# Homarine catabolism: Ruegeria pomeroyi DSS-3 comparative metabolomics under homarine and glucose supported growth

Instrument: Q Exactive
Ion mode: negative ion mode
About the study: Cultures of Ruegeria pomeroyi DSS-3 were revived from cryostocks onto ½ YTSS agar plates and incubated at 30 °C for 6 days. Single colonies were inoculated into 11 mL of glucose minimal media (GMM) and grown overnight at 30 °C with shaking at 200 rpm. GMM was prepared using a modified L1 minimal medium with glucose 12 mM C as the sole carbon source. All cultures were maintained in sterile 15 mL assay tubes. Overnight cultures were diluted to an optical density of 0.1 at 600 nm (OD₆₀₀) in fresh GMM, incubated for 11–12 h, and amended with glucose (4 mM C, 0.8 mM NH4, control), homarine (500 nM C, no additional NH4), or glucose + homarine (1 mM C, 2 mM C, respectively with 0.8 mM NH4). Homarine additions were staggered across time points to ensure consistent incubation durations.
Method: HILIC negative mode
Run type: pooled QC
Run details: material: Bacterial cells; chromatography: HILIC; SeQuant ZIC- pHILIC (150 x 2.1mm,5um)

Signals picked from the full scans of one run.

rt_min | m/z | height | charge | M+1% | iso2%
2.20 | 136.0695 | 9.8e4 | - | - | -
2.20 | 227.3801 | 4.0e4 | - | - | -
2.20 | 199.1333 | 3.4e4 | - | - | -
2.22 | 131.0353 | 1.9e5 | - | - | -
2.22 | 103.0388 | 1.6e5 | - | - | -
2.22 | 137.0758 | 1.4e5 | - | - | -
2.22 | 139.0915 | 9.1e4 | - | - | -
2.22 | 245.0665 | 8.0e4 | - | - | -
2.22 | 185.0819 | 7.4e4 | - | - | -
2.22 | 159.1017 | 6.4e4 | - | - | -
2.22 | 200.0936 | 5.5e4 | - | - | -
2.22 | 143.0703 | 5.5e4 | - | - | -
2.22 | 158.0462 | 3.5e4 | - | - | -
2.22 | 217.0717 | 3.5e4 | - | - | -
2.22 | 174.0665 | 3.2e4 | - | - | -
2.22 | 203.0929 | 3.2e4 | - | - | -
2.22 | 152.0343 | 3.1e4 | - | - | -
2.23 | 133.0508 | 1.8e5 | - | - | -
2.23 | 157.0510 | 1.7e5 | - | - | -
2.23 | 186.0777 | 1.5e5 | - | - | -
2.23 | 159.0667 | 1.4e5 | - | - | -
2.23 | 147.0666 | 1.4e5 | - | - | -
2.23 | 121.0284 | 1.3e5 | - | - | -
2.23 | 175.0617 | 9.9e4 | - | - | -
2.23 | 203.0558 | 9.4e4 | - | - | -
2.23 | 173.0823 | 9.2e4 | - | - | -
2.23 | 189.0773 | 8.8e4 | - | - | -
2.23 | 149.0459 | 8.7e4 | - | - | -
2.23 | 135.0665 | 8.4e4 | - | - | -
2.23 | 198.0778 | 6.8e4 | - | - | -
2.23 | 173.0457 | 6.6e4 | - | - | -
2.23 | 161.0458 | 5.8e4 | - | - | -
2.23 | 199.0610 | 5.6e4 | - | - | -
2.23 | 190.0727 | 5.5e4 | - | - | -
2.23 | 116.0242 | 5.5e4 | - | - | -
2.23 | 119.0239 | 5.3e4 | - | - | -
2.23 | 164.0457 | 5.0e4 | - | - | -
2.23 | 202.0727 | 5.0e4 | - | - | -
2.23 | 135.0301 | 5.0e4 | - | - | -
2.23 | 201.0771 | 4.5e4 | - | - | -
